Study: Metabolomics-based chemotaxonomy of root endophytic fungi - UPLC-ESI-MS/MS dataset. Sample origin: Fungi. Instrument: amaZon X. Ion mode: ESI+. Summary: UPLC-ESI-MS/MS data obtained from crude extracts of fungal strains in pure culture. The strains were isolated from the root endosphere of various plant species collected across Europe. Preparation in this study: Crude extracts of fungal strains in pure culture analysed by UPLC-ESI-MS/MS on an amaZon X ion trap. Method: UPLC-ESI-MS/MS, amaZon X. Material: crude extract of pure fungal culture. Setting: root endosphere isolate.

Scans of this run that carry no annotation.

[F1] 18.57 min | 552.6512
[523.652, 1560];
[523.268, 1345];
[522.899, 945];
[495.746, 494];
[494.183, 1279];
[492.981, 840];
[492.330, 1965];
[491.753, 825];
[491.463, 1121];
[491.228, 1492];
[490.708, 545];
[490.283, 504];
[474.172, 917];
[472.468, 1064];
[471.654, 958];
[362.873, 1243];
[361.876, 10000];
[359.884, 1117]

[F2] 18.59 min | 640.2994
[624.709, 830];
[618.411, 933];
[616.289, 792];
[612.503, 696];
[612.313, 1956];
[610.126, 622];
[599.474, 721];
[593.681, 703];
[571.559, 996];
[528.216, 1951];
[527.252, 4485];
[427.227, 2615];
[314.151, 1212];
[215.110, 905];
[214.103, 3613];
[197.148, 1318];
[196.104, 10000];
[186.082, 1052]

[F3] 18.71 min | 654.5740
[627.258, 1920];
[626.312, 2313];
[609.719, 1015];
[573.674, 859];
[555.688, 844];
[554.686, 2059];
[553.674, 5957];
[552.637, 1769];
[542.220, 936];
[541.279, 3125];
[527.279, 2308];
[458.826, 930];
[441.257, 3110];
[228.130, 3020];
[214.153, 3828];
[210.135, 10000];
[197.080, 949];
[196.159, 8423]

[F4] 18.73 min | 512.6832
[512.686, 10000];
[504.499, 2861];
[495.871, 3477];
[495.249, 2898];
[494.427, 3958];
[493.819, 4902];
[492.945, 2773];
[492.677, 4526];
[491.171, 6016];
[488.721, 4568];
[486.055, 9263];
[485.512, 3953];
[485.165, 3933];
[479.281, 2898];
[477.266, 3804];
[471.672, 5830];
[466.736, 3267];
[455.225, 3181]

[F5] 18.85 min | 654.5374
[626.303, 3481];
[554.661, 1231];
[553.667, 4194];
[552.614, 1682];
[542.303, 1011];
[541.230, 3931];
[528.293, 1396];
[527.306, 1481];
[441.235, 2976];
[427.243, 893];
[228.086, 1897];
[215.104, 930];
[214.128, 4636];
[211.082, 1030];
[210.133, 10000];
[197.073, 1058];
[196.136, 6284];
[186.117, 770]

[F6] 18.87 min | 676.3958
[672.424, 1144];
[654.231, 1247];
[640.897, 911];
[636.241, 1256];
[629.933, 1048];
[565.382, 900];
[564.207, 2764];
[563.239, 10000];
[549.270, 4783];
[465.342, 798];
[463.209, 3442];
[449.236, 1627];
[354.100, 1182];
[351.133, 1016];
[350.177, 3752];
[337.263, 1780];
[336.144, 5288];
[218.105, 1965]

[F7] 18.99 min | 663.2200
[647.343, 1466];
[631.723, 437];
[608.276, 4568];
[607.286, 10000];
[552.288, 1603];
[551.238, 5415];
[550.225, 1399];
[549.191, 2952];
[496.256, 969];
[495.188, 2388];
[449.143, 1250];
[354.182, 724];
[336.161, 2216]

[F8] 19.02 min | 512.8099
[504.876, 8071];
[503.551, 5435];
[495.981, 7852];
[495.502, 5513];
[495.163, 5259];
[494.580, 5415];
[493.010, 10000];
[492.247, 9834];
[491.660, 7534];
[491.401, 6216];
[490.494, 6987];
[490.008, 5742];
[486.767, 7441];
[486.307, 4771];
[485.945, 7129];
[485.262, 5547];
[484.684, 6143];
[471.682, 6108]

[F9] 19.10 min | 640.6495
[613.172, 572];
[612.289, 2070];
[528.153, 1131];
[527.238, 3010];
[441.208, 764];
[428.239, 413];
[427.225, 1580];
[314.099, 480];
[215.097, 623];
[214.122, 5137];
[197.127, 933];
[196.118, 10000];
[186.135, 663]

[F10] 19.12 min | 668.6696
[641.446, 496];
[640.171, 1116];
[622.319, 684];
[555.252, 708];
[542.224, 718];
[541.274, 2327];
[455.267, 805];
[442.269, 980];
[441.173, 1693];
[412.679, 518];
[328.272, 540];
[228.095, 1311];
[214.042, 906];
[211.140, 2091];
[210.116, 10000];
[201.219, 812];
[200.064, 554];
[196.182, 2209]

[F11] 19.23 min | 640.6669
[613.316, 1367];
[612.246, 2030];
[612.004, 608];
[529.337, 633];
[528.251, 1201];
[527.180, 4102];
[446.116, 563];
[445.150, 718];
[444.186, 452];
[428.158, 645];
[427.146, 3486];
[398.818, 442];
[214.082, 6958];
[211.018, 743];
[210.241, 519];
[197.158, 1880];
[196.109, 10000];
[185.954, 453]

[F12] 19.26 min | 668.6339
[659.363, 656];
[640.267, 1237];
[557.323, 640];
[556.206, 1078];
[555.253, 2274];
[542.152, 1531];
[541.263, 989];
[484.209, 545];
[458.803, 784];
[455.272, 790];
[442.145, 671];
[441.137, 1019];
[427.180, 720];
[228.157, 2583];
[214.076, 2142];
[211.221, 657];
[210.131, 10000];
[196.156, 1309]

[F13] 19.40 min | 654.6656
[637.846, 551];
[627.295, 735];
[626.350, 2244];
[543.200, 736];
[542.315, 889];
[541.236, 3677];
[529.219, 614];
[528.161, 831];
[527.205, 2372];
[459.237, 620];
[441.253, 458];
[441.187, 1780];
[427.276, 1306];
[228.135, 2605];
[214.115, 4067];
[211.172, 1362];
[210.126, 10000];
[196.138, 9927]

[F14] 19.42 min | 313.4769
[297.121, 9365];
[296.334, 2021];
[294.269, 3789];
[287.045, 7412];
[279.867, 7915];
[267.241, 4622];
[257.293, 10000];
[243.084, 4636];
[242.209, 4758];
[239.757, 2108];
[238.959, 2615];
[228.178, 3066];
[185.116, 1630];
[173.084, 6899];
[165.118, 2820];
[137.140, 1826];
[123.063, 8276];
[109.084, 3069]
